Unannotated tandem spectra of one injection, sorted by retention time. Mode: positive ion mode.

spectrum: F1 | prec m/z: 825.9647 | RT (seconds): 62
[449.920,20]
[662.608,11]
[663.748,8]
[692.685,12]
[693.956,23]
[693.995,16]
[695.933,12]
[711.934,25]
[730.845,10]
[766.966,14]
[776.711,11]
[791.029,28]
[822.019,75]
[823.016,41]
[823.781,13]
[824.016,12]
[825.970,999]
$$$$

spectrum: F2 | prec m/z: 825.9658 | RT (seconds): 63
[515.758,11]
[528.368,22]
[558.920,15]
[563.916,13]
[581.924,24]
[581.958,15]
[584.013,30]
[604.776,22]
[606.676,14]
[638.727,18]
[657.592,11]
[693.943,36]
[694.949,13]
[810.973,21]
[822.025,33]
[823.010,13]
[823.060,10]
[825.966,999]
$$$$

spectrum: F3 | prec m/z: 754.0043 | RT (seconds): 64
[439.517,23]
[467.916,25]
[486.983,21]
[497.776,21]
[559.921,25]
[579.933,72]
[711.960,999]
[712.953,142]
[713.956,366]
[714.964,37]
$$$$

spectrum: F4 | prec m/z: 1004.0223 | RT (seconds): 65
[233.129,135]
[464.931,230]
[480.481,376]
[510.489,157]
[510.994,175]
[599.588,105]
[687.867,74]
[724.831,129]
[820.873,109]
[829.980,107]
[841.922,127]
[854.664,81]
[872.760,103]
[880.764,140]
[891.391,81]
[922.005,140]
[923.029,116]
[944.000,999]
[944.066,153]
[944.995,472]
[972.300,87]
[989.948,153]
$$$$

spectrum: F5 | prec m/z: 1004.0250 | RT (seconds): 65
[275.122,182]
[314.105,220]
[378.928,139]
[491.101,191]
[542.889,155]
[548.005,308]
[799.722,136]
[802.575,152]
[838.135,144]
[883.156,142]
[916.127,117]
[921.995,147]
[944.000,999]
[944.997,716]
[945.986,201]
$$$$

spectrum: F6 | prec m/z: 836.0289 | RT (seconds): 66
[243.953,51]
[277.147,70]
[298.004,47]
[428.069,40]
[455.790,47]
[470.874,44]
[476.866,44]
[506.802,56]
[524.675,42]
[540.897,49]
[544.717,41]
[557.378,51]
[570.731,44]
[612.855,38]
[619.838,47]
[628.847,40]
[647.321,48]
[655.966,58]
[807.997,999]
[808.375,42]
[808.994,107]
[836.036,437]
$$$$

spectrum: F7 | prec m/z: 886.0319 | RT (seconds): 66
[236.072,73]
[346.930,70]
[509.763,92]
[517.836,78]
[538.030,61]
[558.606,82]
[582.000,86]
[586.037,63]
[590.107,83]
[679.840,85]
[706.948,67]
[711.955,130]
[716.586,83]
[746.071,84]
[756.917,62]
[771.319,64]
[775.895,78]
[826.968,63]
[843.855,73]
[843.981,999]
[844.981,387]
[882.062,96]
$$$$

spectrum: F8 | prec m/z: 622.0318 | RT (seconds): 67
[170.960,86]
[247.993,112]
[250.979,58]
[347.126,61]
[352.904,64]
[355.960,76]
[393.155,109]
[393.963,76]
[394.922,78]
[400.944,37]
[409.019,81]
[423.880,40]
[441.308,73]
[539.997,170]
[542.013,44]
[546.118,43]
[558.019,119]
[602.043,87]
[622.031,999]
$$$$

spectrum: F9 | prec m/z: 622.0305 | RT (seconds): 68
[221.015,64]
[255.963,75]
[316.876,72]
[328.898,75]
[331.957,173]
[343.154,90]
[356.968,74]
[368.969,139]
[393.899,72]
[393.975,67]
[394.955,67]
[406.798,67]
[410.955,64]
[411.103,78]
[428.916,60]
[443.083,76]
[469.928,110]
[473.059,127]
[524.996,72]
[540.005,111]
[558.009,70]
[622.028,999]
$$$$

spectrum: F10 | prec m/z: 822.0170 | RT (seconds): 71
[263.101,98]
[304.985,96]
[383.843,141]
[408.893,118]
[437.772,157]
[485.831,141]
[501.738,120]
[504.890,118]
[520.697,63]
[533.863,100]
[555.008,96]
[588.944,137]
[589.486,94]
[590.991,139]
[593.722,88]
[597.816,126]
[638.493,110]
[677.887,128]
[693.945,336]
[693.999,114]
[694.482,114]
[822.016,999]
$$$$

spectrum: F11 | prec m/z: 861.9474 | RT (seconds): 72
[387.868,124]
[428.916,65]
[500.870,93]
[567.836,54]
[571.917,43]
[577.121,96]
[588.002,95]
[600.885,82]
[614.688,81]
[638.713,101]
[644.949,154]
[717.885,92]
[729.942,138]
[736.015,102]
[765.001,85]
[767.025,56]
[807.992,45]
[836.838,42]
[861.945,999]
$$$$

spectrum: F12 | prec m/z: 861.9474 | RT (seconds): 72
[437.169,93]
[475.887,94]
[524.283,141]
[527.731,76]
[542.755,84]
[544.054,61]
[550.010,58]
[563.847,80]
[579.882,58]
[580.963,105]
[582.622,87]
[616.779,60]
[617.911,69]
[617.988,66]
[625.742,60]
[634.668,141]
[684.067,108]
[691.204,76]
[768.671,43]
[861.951,999]
$$$$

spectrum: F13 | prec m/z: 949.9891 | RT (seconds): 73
[414.466,99]
[455.318,51]
[607.122,44]
[634.216,43]
[634.838,59]
[643.594,43]
[679.658,44]
[689.438,61]
[718.875,69]
[725.046,59]
[768.819,52]
[789.987,71]
[790.999,55]
[902.003,89]
[922.010,999]
[923.002,103]
[940.998,93]
[941.492,63]
[944.975,49]
[946.009,224]
[947.995,56]
[948.061,47]
$$$$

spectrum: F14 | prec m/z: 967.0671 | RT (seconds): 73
[488.872,101]
[491.046,135]
[492.883,70]
[570.731,65]
[576.857,101]
[579.833,72]
[602.869,62]
[607.056,152]
[622.879,138]
[652.963,125]
[663.830,168]
[684.915,77]
[697.873,88]
[740.844,78]
[745.974,103]
[756.945,139]
[761.859,74]
[777.619,67]
[788.861,65]
[840.567,100]
[922.013,999]
[923.011,81]
$$$$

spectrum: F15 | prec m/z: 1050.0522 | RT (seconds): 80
[529.949,106]
[646.770,66]
[696.946,53]
[701.932,60]
[733.926,83]
[758.026,70]
[760.646,63]
[788.596,118]
[790.018,69]
[844.903,65]
[882.251,47]
[894.631,80]
[911.950,67]
[921.749,71]
[922.005,999]
[923.011,201]
[1007.289,78]
[1011.878,52]
[1015.938,47]
[1029.905,48]
[1035.943,63]
[1047.914,63]
$$$$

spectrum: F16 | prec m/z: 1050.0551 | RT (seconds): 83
[599.969,75]
[682.626,105]
[724.761,75]
[739.770,75]
[744.921,86]
[758.777,83]
[812.557,83]
[832.990,118]
[834.447,92]
[835.838,88]
[842.776,87]
[895.623,77]
[910.925,79]
[922.017,999]
[931.071,114]
[1006.000,70]
[1011.907,149]
[1013.923,104]
[1015.920,70]
[1016.943,74]
[1029.924,79]
[1050.057,96]
$$$$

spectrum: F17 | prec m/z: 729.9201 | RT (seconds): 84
[254.053,157]
[322.914,165]
[332.914,138]
[376.878,147]
[384.204,98]
[400.858,117]
[433.031,193]
[442.953,115]
[460.995,101]
[482.011,149]
[485.154,126]
[500.857,134]
[518.927,80]
[543.996,138]
[548.862,197]
[554.730,117]
[565.426,92]
[576.800,124]
[577.013,75]
[601.099,157]
[726.992,94]
[729.922,999]
$$$$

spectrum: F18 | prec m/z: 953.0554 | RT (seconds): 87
[337.099,74]
[397.317,60]
[442.503,138]
[482.867,97]
[546.875,64]
[553.891,60]
[573.013,187]
[576.954,95]
[657.922,68]
[657.967,103]
[693.260,115]
[753.020,84]
[754.809,81]
[790.004,81]
[798.648,91]
[825.972,68]
[854.637,64]
[887.971,81]
[892.156,66]
[901.999,143]
[922.003,999]
[923.023,309]
$$$$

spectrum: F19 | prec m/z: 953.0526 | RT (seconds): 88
[241.108,155]
[378.305,199]
[424.492,223]
[442.483,150]
[499.011,155]
[532.831,131]
[558.697,134]
[565.952,138]
[577.961,195]
[601.919,143]
[664.160,113]
[690.862,244]
[694.352,122]
[715.488,312]
[751.019,150]
[760.870,141]
[831.460,124]
[881.997,195]
[901.989,209]
[922.003,999]
[922.251,155]
[923.024,497]
$$$$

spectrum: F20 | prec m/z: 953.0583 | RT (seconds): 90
[195.098,91]
[307.012,143]
[442.986,95]
[451.498,132]
[480.482,91]
[480.993,79]
[498.988,101]
[500.725,77]
[507.498,88]
[518.470,191]
[561.135,92]
[565.334,99]
[601.163,112]
[648.000,105]
[682.973,107]
[756.899,108]
[823.758,104]
[825.976,131]
[851.841,103]
[922.015,999]
[923.010,251]
[924.039,85]
$$$$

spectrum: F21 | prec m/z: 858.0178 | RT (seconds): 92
[234.132,556]
[327.914,814]
[336.958,505]
[415.288,855]
[451.082,741]
[458.308,577]
[492.677,711]
[547.771,484]
[571.883,669]
[588.810,999]
[617.901,422]
[619.950,824]
[634.217,371]
[647.894,711]
[660.896,628]
[663.676,463]
[674.836,494]
[693.554,721]
[695.816,422]
[721.770,608]
[754.565,844]
[813.994,402]
$$$$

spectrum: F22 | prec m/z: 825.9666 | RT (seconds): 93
[359.196,10]
[369.008,11]
[399.027,13]
[471.079,23]
[489.938,13]
[517.880,23]
[540.847,20]
[549.722,11]
[563.928,13]
[580.836,14]
[581.928,47]
[587.978,11]
[610.949,9]
[637.969,13]
[693.939,31]
[741.460,14]
[815.253,14]
[817.514,10]
[822.035,40]
[823.008,30]
[824.018,10]
[825.963,999]
$$$$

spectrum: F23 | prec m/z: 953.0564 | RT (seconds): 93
[214.041,130]
[336.938,101]
[395.481,157]
[480.971,85]
[484.515,141]
[507.496,127]
[545.953,93]
[630.953,69]
[658.954,83]
[662.283,95]
[789.985,91]
[791.027,88]
[792.799,115]
[799.126,70]
[899.955,121]
[902.000,125]
[903.072,111]
[904.004,80]
[922.014,999]
[923.006,240]
[923.105,100]
[940.988,117]
$$$$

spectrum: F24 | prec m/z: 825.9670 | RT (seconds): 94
[237.069,15]
[331.036,15]
[467.380,18]
[467.917,14]
[472.491,15]
[479.972,12]
[481.009,15]
[513.916,14]
[519.832,24]
[592.683,11]
[598.125,11]
[602.839,17]
[607.827,16]
[620.734,14]
[693.955,67]
[695.959,15]
[734.081,15]
[783.931,17]
[822.007,41]
[822.083,14]
[823.007,26]
[825.970,999]
$$$$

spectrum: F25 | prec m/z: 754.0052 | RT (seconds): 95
[263.909,21]
[301.135,29]
[329.952,28]
[355.907,22]
[370.222,32]
[447.915,22]
[481.449,38]
[516.771,28]
[568.798,27]
[579.932,90]
[581.866,22]
[614.652,24]
[655.995,21]
[656.994,28]
[680.891,24]
[711.161,27]
[711.958,999]
[712.956,183]
[713.954,373]
[714.948,54]
$$$$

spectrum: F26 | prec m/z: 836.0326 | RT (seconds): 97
[293.023,79]
[298.029,62]
[356.095,79]
[379.027,78]
[398.904,62]
[400.902,78]
[407.742,65]
[472.789,70]
[493.805,79]
[516.028,60]
[572.735,71]
[598.948,70]
[616.930,114]
[620.792,86]
[623.746,120]
[625.934,62]
[662.676,64]
[675.970,214]
[753.226,62]
[808.010,873]
[809.012,67]
[836.037,999]
$$$$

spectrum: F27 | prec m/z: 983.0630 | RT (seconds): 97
[245.082,54]
[321.886,67]
[440.323,49]
[474.805,46]
[511.887,37]
[566.804,33]
[579.020,42]
[621.864,40]
[650.787,45]
[654.671,54]
[676.994,49]
[703.655,58]
[719.018,38]
[733.945,25]
[738.495,36]
[781.912,38]
[922.011,999]
[922.141,40]
[922.995,105]
[923.054,33]
[923.997,45]
[944.001,116]
$$$$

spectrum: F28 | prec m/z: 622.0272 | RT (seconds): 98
[271.923,31]
[333.952,59]
[354.951,30]
[380.143,52]
[455.987,62]
[457.975,63]
[466.921,59]
[475.981,164]
[476.991,52]
[502.936,73]
[512.172,55]
[539.994,47]
[545.001,30]
[558.022,39]
[622.033,999]
$$$$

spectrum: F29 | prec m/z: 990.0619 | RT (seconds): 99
[436.680,73]
[508.964,176]
[595.398,147]
[597.876,135]
[670.987,63]
[680.785,152]
[692.721,105]
[734.803,70]
[757.812,93]
[782.688,73]
[798.909,86]
[817.097,68]
[843.843,98]
[882.949,72]
[895.898,65]
[914.950,112]
[922.015,999]
[923.715,59]
[963.797,94]
[980.987,59]
$$$$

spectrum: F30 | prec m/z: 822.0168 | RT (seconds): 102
[215.851,84]
[385.999,63]
[400.870,44]
[470.934,56]
[500.912,53]
[518.804,84]
[532.957,55]
[546.939,55]
[557.168,56]
[560.987,79]
[566.997,49]
[582.918,150]
[586.328,141]
[597.743,64]
[604.761,116]
[617.515,61]
[638.842,113]
[693.935,78]
[710.800,64]
[771.767,60]
[798.776,67]
[822.015,999]
$$$$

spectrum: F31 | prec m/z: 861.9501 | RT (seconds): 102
[261.970,122]
[302.933,207]
[394.880,166]
[450.850,84]
[493.912,134]
[521.854,52]
[547.171,65]
[567.836,80]
[577.857,174]
[622.973,174]
[631.011,136]
[635.626,77]
[653.998,119]
[661.097,100]
[733.853,80]
[747.943,92]
[750.758,103]
[808.855,69]
[821.860,101]
[825.971,107]
[861.953,999]
$$$$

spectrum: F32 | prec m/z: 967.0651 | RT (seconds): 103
[199.061,108]
[374.897,119]
[393.920,92]
[414.051,132]
[450.776,103]
[451.494,133]
[498.487,83]
[557.882,75]
[590.739,80]
[593.707,77]
[600.875,119]
[684.818,76]
[692.705,77]
[737.037,99]
[740.939,75]
[773.162,77]
[800.136,85]
[808.978,104]
[918.934,97]
[922.010,999]
[923.014,104]
[924.022,77]
$$$$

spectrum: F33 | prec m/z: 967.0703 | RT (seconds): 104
[370.716,141]
[451.499,154]
[546.767,132]
[577.229,116]
[592.925,176]
[617.909,141]
[618.706,130]
[643.177,189]
[669.160,92]
[677.955,97]
[712.236,123]
[712.348,173]
[726.887,95]
[728.465,92]
[774.885,101]
[825.949,99]
[839.036,108]
[860.636,92]
[881.364,110]
[922.032,999]
[922.255,90]
[923.005,217]
$$$$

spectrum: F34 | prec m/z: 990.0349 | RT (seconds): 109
[301.132,182]
[407.099,133]
[431.269,119]
[483.490,111]
[485.767,161]
[508.719,105]
[521.955,117]
[522.598,107]
[553.855,155]
[553.952,198]
[728.771,182]
[748.621,143]
[754.710,149]
[756.745,113]
[756.874,135]
[781.963,113]
[784.825,111]
[836.120,153]
[879.844,105]
[921.905,103]
[922.010,999]
[924.005,123]
$$$$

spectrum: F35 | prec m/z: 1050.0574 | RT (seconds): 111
[491.923,131]
[501.921,111]
[526.656,154]
[594.197,134]
[611.030,108]
[638.191,263]
[716.731,133]
[720.833,116]
[810.648,111]
[836.073,114]
[838.573,116]
[859.203,177]
[866.685,147]
[888.764,136]
[922.006,999]
[922.994,134]
[944.015,119]
[959.964,101]
[1011.957,139]
[1013.940,126]
[1031.944,116]
[1048.005,133]
$$$$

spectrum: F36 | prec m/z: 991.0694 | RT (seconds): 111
[235.008,48]
[237.066,66]
[518.991,68]
[641.697,70]
[646.635,50]
[651.742,40]
[679.876,45]
[686.644,46]
[700.974,50]
[720.824,50]
[724.886,50]
[725.865,43]
[758.877,46]
[771.633,40]
[803.955,78]
[808.805,52]
[859.039,47]
[922.005,999]
[922.960,82]
[923.011,191]
[937.601,70]
[989.234,55]
$$$$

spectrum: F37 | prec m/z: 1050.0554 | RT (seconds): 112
[574.702,132]
[658.983,118]
[660.935,123]
[725.931,107]
[736.631,99]
[745.812,110]
[801.750,119]
[803.765,125]
[829.972,105]
[901.999,149]
[922.008,999]
[923.018,316]
[923.095,152]
[944.076,110]
[959.985,97]
[996.907,92]
[997.924,101]
[1005.969,116]
[1011.913,242]
[1014.920,112]
[1029.920,121]
[1047.934,204]
$$$$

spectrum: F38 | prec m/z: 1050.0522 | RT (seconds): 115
[267.115,110]
[323.866,100]
[337.105,123]
[482.036,130]
[486.884,155]
[507.510,170]
[542.694,118]
[620.623,125]
[629.749,115]
[691.945,112]
[717.933,130]
[726.015,105]
[748.857,112]
[785.916,135]
[789.852,133]
[922.009,999]
[923.022,235]
[988.970,125]
[995.947,145]
[1011.904,175]
[1013.966,158]
[1047.995,138]
$$$$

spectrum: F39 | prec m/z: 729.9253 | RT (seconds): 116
[386.914,134]
[438.848,109]
[448.978,115]
[450.892,138]
[487.889,253]
[495.995,183]
[508.825,90]
[522.941,245]
[539.989,142]
[548.007,253]
[552.934,105]
[557.971,134]
[566.629,228]
[596.799,101]
[597.899,134]
[611.820,136]
[612.659,95]
[614.785,148]
[652.831,164]
[727.207,183]
[727.996,136]
[729.924,999]
$$$$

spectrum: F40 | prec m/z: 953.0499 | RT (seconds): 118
[356.150,72]
[358.970,55]
[397.451,84]
[412.970,96]
[424.971,63]
[484.763,64]
[519.496,86]
[565.947,61]
[642.817,59]
[642.909,54]
[658.982,100]
[764.747,47]
[769.965,54]
[807.983,139]
[813.040,66]
[843.079,44]
[851.973,49]
[864.941,58]
[922.007,999]
[923.027,172]
[933.195,57]
[940.995,51]
$$$$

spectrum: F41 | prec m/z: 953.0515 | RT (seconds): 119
[334.985,182]
[404.954,180]
[414.473,136]
[417.950,104]
[480.483,116]
[499.496,115]
[574.701,211]
[632.809,140]
[658.849,83]
[690.974,84]
[734.788,89]
[750.890,116]
[757.878,79]
[758.863,89]
[788.854,113]
[789.973,184]
[808.015,130]
[872.878,101]
[890.840,98]
[902.023,204]
[922.021,999]
[922.997,108]
$$$$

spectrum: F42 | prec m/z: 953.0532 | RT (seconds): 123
[286.071,140]
[390.812,103]
[442.489,118]
[451.478,182]
[455.988,109]
[480.474,115]
[489.924,134]
[498.485,146]
[499.002,189]
[595.700,132]
[624.806,122]
[640.780,109]
[678.034,129]
[711.191,120]
[790.995,120]
[810.328,112]
[835.414,153]
[874.882,103]
[882.992,111]
[901.992,103]
[922.007,999]
[923.013,399]
$$$$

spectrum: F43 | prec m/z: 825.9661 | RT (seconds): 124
[248.060,18]
[352.842,20]
[476.881,20]
[543.823,24]
[548.896,24]
[572.016,22]
[579.000,20]
[613.943,20]
[628.915,22]
[631.862,22]
[639.189,23]
[641.147,18]
[674.794,19]
[688.048,18]
[693.946,38]
[695.949,38]
[767.241,19]
[822.027,21]
[822.976,23]
[823.024,27]
[824.030,18]
[825.966,999]
$$$$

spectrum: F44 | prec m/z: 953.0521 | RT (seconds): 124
[392.835,127]
[406.441,69]
[424.465,128]
[424.977,111]
[432.986,59]
[440.993,83]
[498.483,144]
[506.590,76]
[508.496,146]
[540.769,72]
[585.994,103]
[615.791,61]
[690.774,73]
[729.904,97]
[784.820,83]
[795.893,89]
[798.856,66]
[887.989,75]
[922.009,999]
[922.436,62]
[923.006,252]
[925.048,104]
$$$$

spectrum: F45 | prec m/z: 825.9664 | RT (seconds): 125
[345.966,12]
[348.944,16]
[368.811,10]
[451.030,11]
[482.912,12]
[483.874,15]
[581.917,14]
[582.918,13]
[583.976,15]
[623.114,10]
[628.864,19]
[635.020,12]
[650.176,10]
[650.982,11]
[676.834,11]
[679.842,14]
[693.943,35]
[770.211,12]
[784.919,12]
[822.003,19]
[823.007,18]
[825.968,999]
$$$$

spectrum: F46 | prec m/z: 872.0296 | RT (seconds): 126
[213.004,205]
[286.888,104]
[401.848,99]
[492.973,94]
[521.048,106]
[539.872,106]
[546.872,81]
[553.899,99]
[590.887,121]
[594.939,175]
[642.827,81]
[669.923,81]
[697.966,121]
[715.984,86]
[757.005,83]
[760.205,110]
[829.977,999]
[830.995,169]
[832.426,167]
[832.993,191]
[843.819,99]
[843.997,122]
$$$$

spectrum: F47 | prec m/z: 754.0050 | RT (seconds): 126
[298.912,39]
[379.097,33]
[432.944,37]
[443.079,39]
[448.889,30]
[451.282,28]
[490.968,34]
[513.930,32]
[556.825,30]
[559.914,30]
[563.973,71]
[579.935,57]
[580.838,26]
[581.936,29]
[609.312,27]
[612.404,28]
[618.495,40]
[656.995,27]
[711.954,999]
[712.967,144]
[713.947,321]
[714.950,43]
$$$$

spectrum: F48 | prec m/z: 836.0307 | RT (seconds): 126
[195.101,84]
[225.037,74]
[346.799,73]
[431.230,87]
[431.863,92]
[476.852,52]
[506.951,31]
[516.820,62]
[582.764,74]
[654.769,75]
[657.718,46]
[675.985,37]
[680.781,59]
[689.362,86]
[702.664,57]
[746.910,87]
[761.691,76]
[808.001,999]
[809.004,166]
[836.023,357]
$$$$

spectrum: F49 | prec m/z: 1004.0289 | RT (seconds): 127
[334.999,145]
[478.485,136]
[480.485,178]
[490.955,137]
[504.985,129]
[507.494,112]
[544.999,198]
[547.508,309]
[649.923,92]
[657.354,123]
[661.926,100]
[672.708,95]
[696.592,101]
[778.935,103]
[784.783,142]
[808.530,168]
[819.762,95]
[845.978,104]
[922.002,229]
[944.000,999]
[944.975,196]
[946.000,139]
$$$$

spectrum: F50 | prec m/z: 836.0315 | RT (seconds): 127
[319.900,100]
[390.835,66]
[449.907,71]
[474.867,67]
[503.907,90]
[513.960,83]
[556.964,57]
[567.878,55]
[576.685,70]
[576.924,61]
[602.255,67]
[650.914,82]
[652.813,82]
[680.578,83]
[704.019,75]
[711.254,55]
[752.971,66]
[807.716,56]
[808.004,950]
[808.152,78]
[809.001,444]
[836.034,999]
$$$$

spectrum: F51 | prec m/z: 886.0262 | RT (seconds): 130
[351.184,142]
[390.456,152]
[400.700,102]
[466.941,80]
[483.904,140]
[488.795,82]
[489.114,89]
[498.845,93]
[526.952,73]
[528.901,67]
[541.909,75]
[543.849,82]
[589.672,70]
[619.229,60]
[633.015,60]
[640.839,111]
[667.093,105]
[843.981,999]
[844.083,110]
[844.983,283]
[845.172,67]
[846.001,73]
$$$$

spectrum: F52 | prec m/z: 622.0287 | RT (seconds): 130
[270.939,74]
[309.207,125]
[390.978,75]
[391.060,70]
[393.975,89]
[394.248,36]
[396.022,86]
[409.671,176]
[412.965,90]
[430.877,71]
[449.931,58]
[452.506,54]
[475.997,54]
[477.996,121]
[519.998,60]
[565.244,60]
[600.891,81]
[601.206,56]
[622.029,999]
$$$$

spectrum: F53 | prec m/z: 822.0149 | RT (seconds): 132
[318.002,109]
[394.822,77]
[419.936,109]
[448.864,57]
[492.422,47]
[507.048,70]
[533.130,74]
[541.907,78]
[550.732,118]
[570.721,75]
[580.957,58]
[594.863,72]
[602.940,79]
[611.483,83]
[645.871,68]
[646.086,92]
[653.845,118]
[654.848,60]
[693.959,129]
[710.935,81]
[783.917,67]
[822.021,999]
$$$$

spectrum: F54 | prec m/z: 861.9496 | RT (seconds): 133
[344.797,97]
[406.942,72]
[416.837,130]
[458.956,85]
[462.809,75]
[476.750,122]
[476.919,109]
[498.045,103]
[507.929,115]
[588.701,100]
[609.913,106]
[631.972,102]
[644.742,121]
[656.831,73]
[657.900,88]
[718.740,102]
[733.732,84]
[765.630,119]
[803.946,88]
[809.749,87]
[816.005,107]
[861.953,999]
$$$$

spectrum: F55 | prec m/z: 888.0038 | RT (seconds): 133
[345.917,71]
[427.011,92]
[505.727,110]
[512.930,84]
[540.849,60]
[574.032,72]
[580.932,51]
[582.817,58]
[584.928,91]
[586.013,88]
[603.880,56]
[618.871,59]
[640.787,108]
[640.852,71]
[641.768,55]
[642.897,53]
[666.668,51]
[724.027,85]
[764.841,53]
[843.981,999]
[844.982,51]
[845.016,51]
$$$$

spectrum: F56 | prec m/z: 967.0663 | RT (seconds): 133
[248.128,120]
[260.096,105]
[321.978,126]
[366.883,146]
[374.400,173]
[499.001,98]
[512.989,130]
[522.986,122]
[658.962,120]
[659.684,116]
[724.998,139]
[742.675,128]
[826.091,152]
[833.900,160]
[837.868,135]
[838.644,105]
[863.186,116]
[902.006,103]
[922.009,999]
[923.009,621]
[927.640,124]
[947.971,101]
$$$$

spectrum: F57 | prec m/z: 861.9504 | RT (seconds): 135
[211.151,108]
[311.148,166]
[391.042,140]
[436.907,76]
[474.841,77]
[482.886,97]
[510.844,90]
[532.023,73]
[578.726,112]
[605.388,87]
[610.942,77]
[616.790,107]
[616.852,93]
[634.846,82]
[689.012,158]
[701.944,93]
[704.018,72]
[708.622,126]
[709.394,76]
[756.659,83]
[805.938,76]
[861.951,999]
$$$$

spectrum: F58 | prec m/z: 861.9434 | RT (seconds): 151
[289.165,105]
[328.949,118]
[433.022,171]
[463.982,149]
[523.806,102]
[535.100,100]
[542.750,116]
[546.749,156]
[573.883,144]
[588.664,96]
[597.160,102]
[600.680,96]
[616.535,120]
[619.952,191]
[620.695,102]
[633.887,129]
[634.862,118]
[639.209,162]
[674.776,114]
[686.033,125]
[716.913,127]
[861.946,999]
$$$$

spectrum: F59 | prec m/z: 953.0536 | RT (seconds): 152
[380.892,70]
[387.449,115]
[404.496,72]
[404.988,56]
[451.493,183]
[503.156,80]
[507.491,58]
[565.958,72]
[570.490,87]
[603.163,88]
[645.761,101]
[675.655,67]
[704.722,67]
[718.685,68]
[738.791,87]
[769.967,60]
[826.033,64]
[901.993,57]
[922.012,999]
[923.014,114]
[941.018,87]
[941.509,86]
$$$$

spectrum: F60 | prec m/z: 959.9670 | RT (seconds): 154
[301.074,242]
[325.056,53]
[327.135,56]
[406.868,55]
[424.984,57]
[517.936,53]
[557.967,74]
[572.484,76]
[595.123,64]
[642.255,56]
[652.594,77]
[656.988,100]
[708.906,71]
[715.512,79]
[737.013,69]
[737.074,64]
[743.285,54]
[755.560,100]
[762.967,56]
[769.023,60]
[781.002,72]
[957.994,999]
$$$$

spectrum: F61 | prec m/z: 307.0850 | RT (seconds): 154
[186.041,330]
[189.142,149]
[204.043,999]
[214.119,141]
[229.050,84]
[241.109,139]
[263.081,147]
[305.080,116]
[305.155,151]
[307.083,536]
$$$$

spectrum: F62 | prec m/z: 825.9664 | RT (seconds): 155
[247.948,30]
[261.024,36]
[279.092,29]
[301.074,46]
[301.133,25]
[302.076,47]
[323.056,55]
[335.037,29]
[481.014,22]
[550.965,30]
[559.077,31]
[563.018,27]
[578.011,25]
[610.090,36]
[613.145,34]
[617.101,22]
[646.086,24]
[693.954,49]
[730.999,25]
[768.990,44]
[822.013,70]
[825.967,999]
$$$$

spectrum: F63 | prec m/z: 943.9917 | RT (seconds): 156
[301.069,999]
[302.077,268]
[404.030,184]
[451.493,322]
[480.468,202]
[613.126,128]
[623.120,145]
[626.779,213]
[629.449,147]
[633.077,154]
[660.934,166]
[662.141,129]
[671.101,135]
[686.028,216]
[689.143,144]
[708.514,152]
[714.026,161]
[721.018,181]
[782.085,147]
[793.073,161]
[874.008,140]
[943.993,399]
$$$$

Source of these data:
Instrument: maXis
Run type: standard
Method: C18 reversed phase, ESI, maXis Q-TOF
Dataset: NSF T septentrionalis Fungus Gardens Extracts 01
